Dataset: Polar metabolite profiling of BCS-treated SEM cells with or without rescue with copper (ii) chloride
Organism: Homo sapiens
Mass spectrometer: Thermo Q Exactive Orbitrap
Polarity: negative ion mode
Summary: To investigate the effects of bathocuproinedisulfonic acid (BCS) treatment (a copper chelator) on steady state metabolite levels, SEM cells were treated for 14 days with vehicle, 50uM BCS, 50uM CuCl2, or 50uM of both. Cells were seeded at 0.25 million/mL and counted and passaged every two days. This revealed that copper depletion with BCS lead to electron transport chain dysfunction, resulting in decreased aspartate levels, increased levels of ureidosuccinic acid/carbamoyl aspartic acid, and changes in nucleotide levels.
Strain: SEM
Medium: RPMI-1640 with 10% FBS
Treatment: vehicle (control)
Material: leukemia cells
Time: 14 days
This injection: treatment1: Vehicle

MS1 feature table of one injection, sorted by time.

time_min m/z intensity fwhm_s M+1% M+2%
18.57 864.724 6.9e5 19 - -
18.57 134.973 6.4e5 26 - -
18.57 666.282 5.7e5 13 64 -
18.57 176.976 4.8e5 23 - -
18.57 983.679 4.2e5 28 - -
18.57 266.929 4.0e5 36 - -
18.57 356.904 3.7e5 13 - -
18.57 792.246 3.7e5 16 - -
18.57 845.229 3.6e5 15 - -
18.57 931.194 2.9e5 7 - -
18.57 932.698 2.8e5 13 - -
18.57 478.857 2.1e5 27 - -
18.57 400.655 1.9e5 19 - -
18.57 527.330 1.8e5 12 - -
18.60 402.872 1.3e6 19 - -
18.60 256.927 1.2e6 22 - -
18.60 613.803 1.1e6 16 - -
18.60 789.409 1.1e6 19 - -
18.60 82.975 8.6e5 10 - -
18.60 442.865 8.6e5 16 - -
18.60 343.897 8.5e5 19 - -
18.60 313.918 6.7e5 18 - -
18.60 270.928 5.1e5 20 - -
18.60 686.781 4.1e5 18 - -
18.60 449.861 3.0e5 18 - -
18.60 803.074 2.7e5 10 - -
18.60 646.790 2.6e5 4 - -
18.60 79.865 2.3e5 4 - -
18.60 101.989 2.3e5 12 - -
18.60 567.831 2.1e5 7 - -
18.60 352.863 2.1e5 6 - -
18.60 154.994 2.0e5 12 - -
18.60 99.006 1.9e5 31 - -
18.60 171.066 1.7e5 12 - -
18.60 439.863 1.6e5 16 - -
18.60 555.827 1.6e5 18 - -
18.60 628.830 1.5e5 15 - -
18.60 227.260 1.3e5 8 - -
18.60 393.982 1.0e5 28 - -
18.60 359.891 9.7e4 12 - -
